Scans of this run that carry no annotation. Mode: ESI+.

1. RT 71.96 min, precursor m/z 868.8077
peak_mz = np.array([427.2322,451.5541,455.3614,479.5329,507.5908,665.6880,693.7340,707.7439,735.8557,749.7031,791.7805,805.8805,851.1691,851.9531])
RelativeIntensity = np.array([74,59,55,100,34,26,37,35,30,31,50,28,51,33])

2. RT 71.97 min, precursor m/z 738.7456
peak_mz = np.array([297.2520,311.3463,325.2929,339.4208,353.3890,395.4333,423.4553,437.4761,451.4904,465.4969,479.5510,507.5016,720.8431,721.7036])
RelativeIntensity = np.array([47,28,58,18,59,17,57,27,100,42,82,31,39,70])

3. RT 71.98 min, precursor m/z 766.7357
peak_mz = np.array([283.3120,311.2941,339.3117,367.3681,423.4485,437.4896,451.5186,465.5291,493.4834,507.5956,521.5376,549.6046,748.9811,749.7465])
RelativeIntensity = np.array([18,34,28,31,21,26,28,42,65,25,46,19,39,100])

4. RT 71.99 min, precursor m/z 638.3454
peak_mz = np.array([337.0271,393.0905,394.0952,525.1849,526.1886,581.2490,582.2520])
RelativeIntensity = np.array([4,8,8,9,26,14,100])

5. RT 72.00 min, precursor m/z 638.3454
peak_mz = np.array([526.2773,581.2717,582.2744,583.2120,619.6943,620.8358,621.4658])
RelativeIntensity = np.array([4,17,100,2,2,8,15])

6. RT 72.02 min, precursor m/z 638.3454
peak_mz = np.array([526.2982,581.2992,582.2795,582.9202,620.7652,621.3916])
RelativeIntensity = np.array([4,22,100,4,4,17])

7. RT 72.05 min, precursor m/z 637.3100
peak_mz = np.array([393.0906,525.1855,581.2493,637.3118])
RelativeIntensity = np.array([6,18,100,38])

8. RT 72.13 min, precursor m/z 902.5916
peak_mz = np.array([580.4728,589.7217,601.6409,603.6628,605.6884,629.7505,635.6074,646.9319,709.0520,867.9427,872.8892,884.6055,885.8318,886.4438])
RelativeIntensity = np.array([8,8,41,100,18,13,9,17,9,15,8,15,33,9])

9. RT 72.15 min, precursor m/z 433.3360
peak_mz = np.array([95.0867,97.1022,98.9852,109.1022,111.1180,121.1027,123.1180,137.1336,147.1182,149.0247,244.9997,321.0313,377.0953,415.4348])
RelativeIntensity = np.array([26,38,56,27,19,12,21,13,28,100,66,28,36,29])

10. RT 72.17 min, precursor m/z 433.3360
peak_mz = np.array([99.1079,127.0731,141.0660,149.0482,275.2376,279.1831,289.2569,293.0841,307.2300,321.0419,322.9210,377.1223,415.4546,416.4000])
RelativeIntensity = np.array([14,40,43,17,61,9,69,16,22,25,11,44,100,13])

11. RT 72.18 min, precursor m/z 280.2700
peak_mz = np.array([95.0866,109.1023,114.0926,123.1182,128.1084,137.1339,142.1242,151.1498,163.1499,165.1655,179.1813,245.2291,263.2397,280.2666])
RelativeIntensity = np.array([6,7,4,5,5,4,4,4,4,6,4,34,54,100])

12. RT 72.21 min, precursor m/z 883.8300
peak_mz = np.array([441.3795,442.3205,452.5112,470.3476,479.5261,480.5638,694.6361,708.5758,736.7290,750.6316,764.7329,806.7255,865.7979,866.8220])
RelativeIntensity = np.array([35,26,50,24,33,55,22,29,29,38,22,31,100,46])

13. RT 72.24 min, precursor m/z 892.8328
peak_mz = np.array([95.0867,97.1020,109.1021,111.1178,121.1022,123.1179,125.1336,184.0753,361.3516,407.3555,423.4244,451.4553,465.4347,479.4875])
RelativeIntensity = np.array([27,25,28,14,17,21,13,64,14,18,53,100,14,67])

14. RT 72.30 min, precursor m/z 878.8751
peak_mz = np.array([409.4096,423.4145,437.4503,451.5019,465.5396,479.5096,493.5304,507.5704,521.5741,535.5699,577.6401,579.6295,605.6549,861.9192])
RelativeIntensity = np.array([50,54,84,100,83,88,77,66,47,35,53,46,48,58])

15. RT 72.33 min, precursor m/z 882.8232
peak_mz = np.array([423.4242,441.3801,469.4763,479.5349,507.6188,693.6838,707.7721,721.7333,735.8114,749.7159,777.7815,805.8862,864.7986,865.7648])
RelativeIntensity = np.array([30,93,41,100,47,32,36,35,50,42,32,32,33,51])

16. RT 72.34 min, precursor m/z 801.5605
peak_mz = np.array([91.8577,95.8899,176.2251,184.0751,185.0743,219.1764,264.2408,333.1128,460.3602,647.4587,712.1494,721.1915,751.6633,778.5333])
RelativeIntensity = np.array([3,3,3,89,4,100,4,3,4,4,3,3,3,3])

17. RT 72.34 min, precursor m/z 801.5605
peak_mz = np.array([184.0043,203.1815,219.1372,504.3118,560.1619,616.2828,728.5144,782.9468,784.0341,784.7159])
RelativeIntensity = np.array([4,7,100,3,5,2,7,5,22,17])

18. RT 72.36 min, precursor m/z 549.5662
peak_mz = np.array([95.0866,97.1022,109.1023,111.1180,121.1024,123.1181,135.1182,137.1338,139.1131,149.1339,153.1290,163.1497,495.5192,549.5729])
RelativeIntensity = np.array([100,76,66,36,17,39,25,16,21,20,17,18,53,55])

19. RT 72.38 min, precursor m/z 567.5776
peak_mz = np.array([281.3199,282.2893,284.3539,299.3151,300.2839,301.3242,309.3387,310.3323,311.3376,328.3562,511.3742,549.5676,550.6264,567.5854])
RelativeIntensity = np.array([20,45,8,12,13,9,20,54,40,20,14,86,24,100])

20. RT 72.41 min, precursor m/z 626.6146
peak_mz = np.array([241.1776,269.1989,297.3095,311.2867,325.3001,339.3234,353.3411,367.3524,381.3467,395.4126,409.4064,423.4588,451.5197,609.6196])
RelativeIntensity = np.array([46,41,48,48,46,38,61,59,40,68,40,100,29,36])

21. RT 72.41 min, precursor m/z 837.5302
peak_mz = np.array([95.0865,97.1022,109.1024,111.1181,115.8830,123.1180,125.1345,137.1335,151.1497,184.0757,247.2596,263.9145,340.0081,424.4387])
RelativeIntensity = np.array([64,38,33,24,5,22,10,16,6,11,5,5,100,5])

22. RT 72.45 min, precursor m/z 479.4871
peak_mz = np.array([237.2473,405.4599,407.4056,425.5002,461.4447])
RelativeIntensity = np.array([2,17,15,100,6])

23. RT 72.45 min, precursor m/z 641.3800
peak_mz = np.array([123.1180,132.8627,139.8465,195.0381,440.3596,445.1995,465.0200,515.3423,581.1751])
RelativeIntensity = np.array([74,47,52,100,52,48,49,61,55])

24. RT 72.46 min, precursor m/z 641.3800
peak_mz = np.array([194.9961,200.1300,267.2212,354.3729,451.5353,452.5038,466.5660,508.5658,536.7402,585.3861,605.6726,622.7164,623.5856,624.5242])
RelativeIntensity = np.array([57,11,19,14,18,33,13,11,11,17,31,19,100,83])

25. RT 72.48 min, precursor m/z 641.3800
peak_mz = np.array([194.9948,227.1837,267.2287,312.3577,340.0242,389.2799,452.5555,479.4547,480.5709,584.4014,605.7319,622.6213,623.7136,624.5357])
RelativeIntensity = np.array([71,18,18,23,17,16,38,20,37,21,35,28,100,66])

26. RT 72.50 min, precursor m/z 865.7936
peak_mz = np.array([423.4577,424.4449,437.4320,438.4089,451.4636,452.4802,465.4312,466.4638,479.5559,480.4979,507.6058,508.6612,847.8245,848.7946])
RelativeIntensity = np.array([67,61,46,49,96,100,57,40,49,57,40,49,71,97])

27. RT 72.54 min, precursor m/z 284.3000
peak_mz = np.array([111.1201,142.1157,152.1517,153.1437,158.1445,164.1859,227.1839,247.2139,248.2397,249.2247,256.2269,266.2061,267.2220,267.9207])
RelativeIntensity = np.array([4,4,4,3,8,3,5,9,21,47,6,51,100,5])

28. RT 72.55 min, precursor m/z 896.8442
peak_mz = np.array([399.3333,455.4350,479.5460,483.4498,497.5762,507.5399,511.3286,599.6019,749.7361,763.7012,819.9968,833.8816,878.9626,879.7998])
RelativeIntensity = np.array([13,59,56,31,13,11,16,35,15,27,13,19,74,100])

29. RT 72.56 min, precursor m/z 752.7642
peak_mz = np.array([269.2888,283.2189,297.1785,311.2775,325.3641,423.4182,451.4641,479.5224,493.5492,507.6035,521.5813,535.5493,734.7938,735.7434])
RelativeIntensity = np.array([18,45,28,44,18,23,36,91,34,64,26,50,99,100])

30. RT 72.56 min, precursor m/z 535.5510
peak_mz = np.array([95.0865,97.1022,109.1023,111.1180,121.1024,123.1181,125.0972,135.1181,137.1338,139.1130,149.1340,153.1289,481.5023,535.5574])
RelativeIntensity = np.array([100,74,76,42,24,47,21,23,17,24,23,20,67,59])

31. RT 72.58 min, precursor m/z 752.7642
peak_mz = np.array([283.2282,297.1927,311.2690,325.3429,339.3286,423.5021,451.4549,493.5817,507.6144,535.6657,563.6307,734.8370,735.6967,752.7743])
RelativeIntensity = np.array([33,19,43,23,23,20,36,27,55,44,16,100,84,36])

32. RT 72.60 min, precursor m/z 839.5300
peak_mz = np.array([156.1406,184.0746,268.9826,297.0132,298.0087,299.0285,521.2643,522.2668,549.2972,550.3024,761.5146,762.5159,773.5496,774.5511])
RelativeIntensity = np.array([6,7,3,7,3,3,13,14,5,5,10,37,20,100])

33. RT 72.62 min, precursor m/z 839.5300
peak_mz = np.array([445.5055,447.5466,463.4616,464.5155,465.4731,761.5736,762.5620,773.6084,774.5116,791.5876,792.5911,820.9655,821.7885,822.6598])
RelativeIntensity = np.array([7,6,15,9,15,30,67,5,8,50,100,4,9,9])

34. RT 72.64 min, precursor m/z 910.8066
peak_mz = np.array([451.5177,497.5321,507.5836,525.4095,693.6547,735.7671,749.6865,763.8083,805.9695,833.9844,847.7864,863.7645,893.0018,893.7845])
RelativeIntensity = np.array([84,96,27,36,28,31,36,33,26,34,70,29,100,48])

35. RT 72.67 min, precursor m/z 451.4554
peak_mz = np.array([95.0867,97.1024,109.1024,111.1182,123.1183,125.1340,137.1341,139.1132,149.1341,153.1292,366.8886,379.3964,397.4083,451.4561])
RelativeIntensity = np.array([12,14,9,10,7,4,3,3,3,3,3,3,49,100])

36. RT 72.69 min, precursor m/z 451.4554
peak_mz = np.array([111.0576,209.2234,359.3999,361.4156,377.3785,379.3506,397.4268,433.4818])
RelativeIntensity = np.array([2,2,5,5,14,11,100,5])

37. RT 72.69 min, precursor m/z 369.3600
peak_mz = np.array([95.0866,109.1023,123.1181,135.1182,147.1184,149.1339,161.1342,175.1499,215.1817,233.2289,243.2134,257.2291,259.2450,369.3553])
RelativeIntensity = np.array([8,9,5,12,16,7,15,7,6,5,7,5,6,100])

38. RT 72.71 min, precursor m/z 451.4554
peak_mz = np.array([125.1101,359.3552,361.3870,377.4409,379.3369,391.2510,397.4077,433.3774])
RelativeIntensity = np.array([2,4,6,14,13,2,100,5])

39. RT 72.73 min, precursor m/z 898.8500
peak_mz = np.array([339.2632,488.5619,599.6357,601.7383,617.5616,625.6261,634.6896,642.5862,693.7408,841.8818,843.4872,880.8724,881.7799,898.8494])
RelativeIntensity = np.array([1,2,6,8,2,3,6,1,1,1,1,17,20,100])

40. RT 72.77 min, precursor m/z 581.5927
peak_mz = np.array([108.0934,109.1026,147.1185,194.8461,239.0497,283.9108,295.1115,328.1103,337.0262,390.3665,393.0903,419.3950,469.1226,525.1854])
RelativeIntensity = np.array([2,4,8,2,7,3,6,2,37,2,51,4,18,100])

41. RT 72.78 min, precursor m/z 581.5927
peak_mz = np.array([469.1860,509.5340,525.2157,526.2021,563.6050,564.6246])
RelativeIntensity = np.array([2,12,100,23,21,4])

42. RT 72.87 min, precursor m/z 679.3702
peak_mz = np.array([240.2621,321.2956,422.8820,441.2395,547.6520,603.8655,605.0675,607.6914,623.5291,629.5496,643.8039,660.9603,661.7766,662.6899])
RelativeIntensity = np.array([14,9,12,10,13,9,12,15,13,11,13,34,100,86])

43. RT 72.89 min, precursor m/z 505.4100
peak_mz = np.array([95.0867,97.1021,108.0457,109.1026,111.1180,123.1180,125.1343,137.1339,144.0735,151.1501,264.2670,293.6880,376.1796,476.9128])
RelativeIntensity = np.array([58,100,74,79,37,47,21,30,19,26,19,22,32,19])

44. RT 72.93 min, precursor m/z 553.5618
peak_mz = np.array([97.1017,123.1190,180.8161,202.9402,232.1411,296.3360,297.2998,297.3376,303.8689,391.3595,427.3783,463.4148,481.4319,535.6079])
RelativeIntensity = np.array([40,48,37,38,35,50,44,74,37,92,100,47,65,36])

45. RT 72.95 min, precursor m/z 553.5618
peak_mz = np.array([269.2039,297.3392,313.2945,367.3440,407.2302,409.4542,427.4060,463.4131,481.4321,482.5055,497.4440,498.4074,535.5947,536.6250])
RelativeIntensity = np.array([4,5,4,4,3,6,3,11,100,3,5,3,84,37])

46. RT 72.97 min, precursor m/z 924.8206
peak_mz = np.array([423.5040,451.5235,479.4849,497.5121,511.3977,525.4572,539.5073,735.7592,749.7612,763.7028,791.8542,861.9720,907.0111,907.8770])
RelativeIntensity = np.array([51,100,27,32,62,31,56,47,52,54,36,47,68,70])

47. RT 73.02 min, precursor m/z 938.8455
peak_mz = np.array([395.4304,423.4382,451.5127,497.3994,553.5623,609.6627,679.7723,686.4062,707.7157,721.7200,735.7137,763.8125,875.7990,921.1113])
RelativeIntensity = np.array([41,53,54,35,71,36,34,44,36,47,38,53,89,100])

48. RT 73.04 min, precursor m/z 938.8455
peak_mz = np.array([395.4301,409.4378,423.4391,479.5158,553.5708,581.5990,686.4293,721.6726,735.6844,749.7865,763.7305,875.8942,920.8964,921.9054])
RelativeIntensity = np.array([43,51,74,44,62,79,57,46,59,65,64,69,100,60])

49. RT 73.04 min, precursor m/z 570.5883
peak_mz = np.array([149.8476,272.9554,278.1454,305.7509,334.4042,353.2763,361.1075,377.7990,382.2546,388.6913,401.4712,451.7904])
RelativeIntensity = np.array([85,100,83,78,91,77,75,95,90,79,90,76])

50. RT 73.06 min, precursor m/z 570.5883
peak_mz = np.array([269.2618,429.2760,431.2379,493.5803,498.3891,499.4836,510.5045,514.4138,515.5426,527.6677,534.4108,552.4821,553.4618,554.3292])
RelativeIntensity = np.array([7,9,8,9,10,7,13,20,11,10,21,75,100,12])

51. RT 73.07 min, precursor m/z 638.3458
peak_mz = np.array([337.0277,393.0905,394.0936,525.1871,526.1885,581.2477,582.2520])
RelativeIntensity = np.array([4,7,8,7,26,13,100])

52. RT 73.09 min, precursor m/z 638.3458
peak_mz = np.array([526.2644,581.3012,582.2553,583.2853,619.6399,621.2589])
RelativeIntensity = np.array([2,16,100,3,2,18])

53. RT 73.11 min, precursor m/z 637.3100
peak_mz = np.array([393.0907,525.1856,581.2493,637.3120])
RelativeIntensity = np.array([6,19,100,38])

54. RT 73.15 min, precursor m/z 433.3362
peak_mz = np.array([95.0868,97.1022,98.9853,109.1022,111.1175,121.1020,147.1184,149.0248,154.1241,163.0172,223.0539,245.0000,321.0314,377.0949])
RelativeIntensity = np.array([19,17,72,16,9,9,70,100,13,9,12,83,32,40])

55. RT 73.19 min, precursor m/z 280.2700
peak_mz = np.array([95.0866,109.1025,114.0927,123.1182,128.1085,142.1243,149.1342,151.1498,163.1500,165.1656,179.1814,245.2292,263.2399,280.2668])
RelativeIntensity = np.array([6,6,5,5,5,4,4,4,4,5,4,34,57,100])

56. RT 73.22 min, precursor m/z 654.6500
peak_mz = np.array([241.1929,269.2118,297.2470,311.2602,325.2425,339.3389,353.4233,367.4173,381.3791,395.3873,409.3898,423.4382,451.4346,637.3354])
RelativeIntensity = np.array([23,35,37,27,31,34,33,41,30,59,26,65,50,100])

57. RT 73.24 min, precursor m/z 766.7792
peak_mz = np.array([297.2461,325.3332,353.3343,367.3171,381.3577,423.4088,437.4825,451.4267,465.4497,479.5288,493.4901,507.6101,748.8214,749.7609])
RelativeIntensity = np.array([30,49,61,23,42,54,22,100,29,92,25,61,76,53])

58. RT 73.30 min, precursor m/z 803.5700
peak_mz = np.array([219.0896,220.1172,221.1104,407.4290,449.5237,507.5464,535.7148,549.6611,561.3369,729.8369,773.6434,784.7583,785.8552,786.5863])
RelativeIntensity = np.array([84,100,28,13,16,11,14,10,11,11,10,36,79,56])

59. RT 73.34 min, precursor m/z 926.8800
peak_mz = np.array([605.6707,643.6719,662.7729,673.6670,674.6750,680.8988,692.6571,737.6586,751.7571,868.7844,908.1299,909.1459,909.9900,926.8796])
RelativeIntensity = np.array([2,2,3,3,8,2,3,2,2,2,3,18,4,100])

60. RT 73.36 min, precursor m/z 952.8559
peak_mz = np.array([423.4600,539.4789,567.5276,595.5185,693.6907,749.6604,763.8362,777.7512,791.8090,805.8314,845.6708,889.8945,905.7540,935.0400])
RelativeIntensity = np.array([82,49,100,55,45,58,71,68,67,73,52,43,45,64])

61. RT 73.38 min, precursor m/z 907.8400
peak_mz = np.array([451.4797,466.4712,493.5130,494.5247,507.9205,508.6543,529.5016,605.7823,606.6760,608.6724,655.2163,872.0685,889.9806,890.9799])
RelativeIntensity = np.array([45,26,25,30,36,36,27,25,43,41,89,27,100,43])

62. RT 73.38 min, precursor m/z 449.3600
peak_mz = np.array([95.0867,95.9040,97.1023,109.1024,111.1180,123.1183,135.1173,137.1339,149.0251,150.0286,329.1830,363.9124,377.3602,431.4253])
RelativeIntensity = np.array([51,24,82,75,55,42,29,42,100,91,30,23,28,34])

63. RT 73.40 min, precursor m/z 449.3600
peak_mz = np.array([142.1168,143.1535,289.1422,290.2353,291.2139,307.2852,308.2406,309.1974,377.3140,389.3199,393.2133,430.6751,431.4506,432.3363])
RelativeIntensity = np.array([71,25,38,99,96,11,37,54,18,16,19,19,100,15])

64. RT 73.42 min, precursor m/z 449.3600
peak_mz = np.array([85.0923,86.0746,100.1340,141.1281,143.1894,289.2293,290.1477,291.1552,308.1957,309.1743,377.4661,389.3118,392.8930,431.3875])
RelativeIntensity = np.array([32,18,15,74,11,27,98,88,16,47,15,18,9,100])

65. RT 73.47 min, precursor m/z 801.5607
peak_mz = np.array([99.8608,146.1747,184.0751,203.1469,219.1764,325.3476,360.1313,443.1296,457.3159,504.1470,504.2616,638.2960,701.0703,790.2263])
RelativeIntensity = np.array([2,3,30,3,100,3,3,3,3,3,3,3,3,3])

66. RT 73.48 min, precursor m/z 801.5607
peak_mz = np.array([203.0816,219.1064,536.5530,560.3133,728.5042,783.0747,784.3140])
RelativeIntensity = np.array([7,100,3,5,10,6,36])

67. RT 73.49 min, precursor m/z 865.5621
peak_mz = np.array([291.3442,333.3049,340.0540,473.5538,490.4662,491.5391,492.2585,578.6921,847.1259,848.0914,848.7354])
RelativeIntensity = np.array([2,3,15,74,3,100,2,2,4,10,9])

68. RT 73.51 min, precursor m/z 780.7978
peak_mz = np.array([311.2218,339.2498,367.3412,381.3310,395.3852,409.3935,423.4330,451.4453,465.4885,479.4884,507.5281,535.5739,762.7523,763.7043])
RelativeIntensity = np.array([28,37,57,19,71,19,78,100,24,71,58,20,77,41])

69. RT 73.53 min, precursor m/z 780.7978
peak_mz = np.array([311.2491,339.3451,367.3512,381.3796,395.3971,423.4232,451.4682,465.4735,479.5357,493.5891,507.5977,535.5980,762.8298,763.8014])
RelativeIntensity = np.array([34,66,87,27,87,94,99,30,100,28,68,29,83,47])

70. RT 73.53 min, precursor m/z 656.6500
peak_mz = np.array([95.0859,109.1018,114.9155,138.0084,196.0017,213.1864,248.9099,266.9897,297.1056,311.2980,394.4449,504.1709,541.3707,588.5181])
RelativeIntensity = np.array([54,43,35,32,37,38,41,31,37,55,100,42,60,35])

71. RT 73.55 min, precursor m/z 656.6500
peak_mz = np.array([213.1599,214.1025,241.1702,242.1927,452.4655,453.4927,467.5681,479.5200,480.5274,481.5032,495.5333,509.6768,638.8560,639.6382])
RelativeIntensity = np.array([39,22,22,23,39,51,25,16,49,100,22,22,39,35])

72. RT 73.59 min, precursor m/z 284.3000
peak_mz = np.array([137.0775,142.0684,158.1114,164.1180,172.1777,179.1980,185.1761,229.2759,247.2336,248.2127,249.1955,256.2643,266.2659,267.2028])
RelativeIntensity = np.array([3,3,7,4,4,3,3,3,4,28,52,7,55,100])

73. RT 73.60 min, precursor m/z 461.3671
peak_mz = np.array([85.0833,141.0625,149.0823,155.1663,289.1089,303.1767,307.2106,321.1947,361.2927,389.4548,401.3371,405.3239,419.1958,443.4022])
RelativeIntensity = np.array([31,86,13,69,95,100,38,43,4,7,4,4,5,38])

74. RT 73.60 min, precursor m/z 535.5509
peak_mz = np.array([95.0866,97.1023,109.1023,111.1181,123.1181,135.1182,139.1132,149.1340,153.1290,163.1498,247.2446,265.2556,481.5029,535.5514])
RelativeIntensity = np.array([22,24,19,15,13,15,13,15,14,12,15,13,40,100])

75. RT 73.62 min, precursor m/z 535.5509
peak_mz = np.array([163.1612,199.1636,219.1946,237.2305,241.3059,247.2590,255.2298,265.2953,283.2695,443.5048,461.5348,463.5062,481.5383,517.6741])
RelativeIntensity = np.array([4,3,6,12,3,9,20,25,37,4,23,11,100,5])

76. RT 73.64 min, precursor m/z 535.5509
peak_mz = np.array([219.1812,223.2450,227.1558,237.2220,247.2151,255.1797,265.2144,283.2158,443.4726,461.5163,463.4406,481.5123,482.2428,517.3584])
RelativeIntensity = np.array([6,4,4,13,9,22,23,36,5,21,10,100,4,7])

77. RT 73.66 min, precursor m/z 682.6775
peak_mz = np.array([269.3110,297.3640,311.3463,325.3112,395.4579,409.4696,429.0909,431.0523,451.5158,521.7850,626.8568,629.1714,664.7696,665.7502])
RelativeIntensity = np.array([17,34,23,20,23,39,14,19,26,16,21,23,100,39])

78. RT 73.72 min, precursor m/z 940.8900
peak_mz = np.array([423.8028,442.3043,460.6513,488.4892,555.3982,632.6809,659.1680,674.5200,676.8301,702.2020,894.9500,923.0742,924.0643,940.8934])
RelativeIntensity = np.array([3,4,3,3,3,6,3,3,5,4,4,18,6,100])

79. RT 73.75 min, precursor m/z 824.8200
peak_mz = np.array([410.3637,411.4100,423.4784,424.4268,425.5174,438.4013,439.3763,451.4565,452.4776,453.4800,551.5420,579.5321,807.0122,807.7688])
RelativeIntensity = np.array([19,20,17,27,16,29,25,22,17,19,100,16,29,60])

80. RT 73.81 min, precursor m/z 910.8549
peak_mz = np.array([487.5284,539.6089,563.5903,565.3047,589.6444,608.6649,609.7613,637.6479,778.8651,847.5309,882.8627,892.9146,893.6777,894.3898])
RelativeIntensity = np.array([10,12,17,18,11,58,35,16,11,19,14,100,42,24])

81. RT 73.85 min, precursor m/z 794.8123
peak_mz = np.array([325.2693,353.3139,381.3736,409.4812,423.4029,451.4561,465.5534,479.5178,507.5425,521.5190,523.5082,535.5581,776.9772,777.7836])
RelativeIntensity = np.array([42,59,40,38,45,58,28,100,75,32,32,30,40,28])

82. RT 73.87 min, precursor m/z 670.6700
peak_mz = np.array([227.1697,228.2551,255.3051,256.1708,257.2913,424.4700,452.5265,466.4906,467.5374,480.5514,481.5671,495.5573,652.8232,653.6868])
RelativeIntensity = np.array([26,24,19,22,11,20,48,12,30,51,100,12,51,32])

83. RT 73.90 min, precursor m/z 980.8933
peak_mz = np.array([423.4882,451.4993,567.4865,595.5278,707.6804,721.7479,735.8055,763.7659,777.7471,791.8214,805.8434,819.8776,963.1655,964.0112])
RelativeIntensity = np.array([76,63,55,100,87,80,38,76,58,67,68,48,45,41])

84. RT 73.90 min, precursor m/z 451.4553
peak_mz = np.array([95.0867,97.1023,103.0764,109.1024,111.1182,121.1025,123.1183,135.1182,137.1338,139.1132,149.1341,163.1504,397.4083,451.4559])
RelativeIntensity = np.array([100,63,15,75,39,17,36,21,15,17,18,14,63,49])

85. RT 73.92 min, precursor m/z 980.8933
peak_mz = np.array([423.4001,437.4970,567.5942,595.6238,693.6254,707.5994,735.7352,749.7792,763.7733,777.7096,791.7802,805.7046,819.8326,963.1447])
RelativeIntensity = np.array([98,42,60,71,48,57,41,51,73,100,81,73,47,50])

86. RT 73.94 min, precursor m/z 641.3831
peak_mz = np.array([195.0697,267.3240,480.5779,507.6161,508.5774,522.6992,536.5786,564.6924,580.7260,585.4895,606.5167,622.6941,623.6764,624.4711])
RelativeIntensity = np.array([44,13,22,21,40,19,56,29,14,33,13,38,100,49])

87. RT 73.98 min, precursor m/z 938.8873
peak_mz = np.array([423.4688,469.3076,507.5152,553.5936,591.7552,665.6969,686.3400,749.9288,836.6902,861.9915,878.8464,902.9177,921.0613,922.0154])
RelativeIntensity = np.array([28,18,32,16,15,15,46,21,14,21,15,17,100,45])

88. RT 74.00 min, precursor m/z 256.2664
peak_mz = np.array([102.8539,107.0578,116.1590,180.0255,196.2421,209.2437,210.2032,219.1317,221.2681,224.2816,228.2590,229.1772,238.2287,239.2129])
RelativeIntensity = np.array([7,5,13,29,30,8,8,8,10,14,24,8,100,53])

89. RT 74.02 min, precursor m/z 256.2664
peak_mz = np.array([149.1582,156.1626,172.2216,176.1482,180.1281,181.2327,183.1808,186.2262,196.1420,198.2171,214.0735,221.2587,238.2812,239.2287])
RelativeIntensity = np.array([9,5,10,5,21,6,5,5,29,20,31,12,100,38])

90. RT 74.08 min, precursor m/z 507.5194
peak_mz = np.array([433.4642,435.4592,453.5142,489.5444])
RelativeIntensity = np.array([19,12,100,5])

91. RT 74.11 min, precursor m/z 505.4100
peak_mz = np.array([95.0867,97.1021,108.0457,109.1025,111.1177,123.1178,137.1331,330.2222,336.7431,376.1824,433.4459,478.2415,487.5339,488.3094])
RelativeIntensity = np.array([72,100,69,83,83,92,35,28,30,33,33,70,63,43])

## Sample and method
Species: Mus musculus
MS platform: LTQ Orbitrap Velos
Preparation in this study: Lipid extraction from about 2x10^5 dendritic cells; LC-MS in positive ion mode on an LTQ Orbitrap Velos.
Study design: Lipidomics of mouse dendritic cells infected with wild-type West Nile virus (NY strain), compared with mock-inoculated and untreated cells. Cells were sampled over a time course from 0 to 24 hours with two biological replicates per condition.
Treatment: untreated
Time: 0 h
Material: dendritic cells
Method: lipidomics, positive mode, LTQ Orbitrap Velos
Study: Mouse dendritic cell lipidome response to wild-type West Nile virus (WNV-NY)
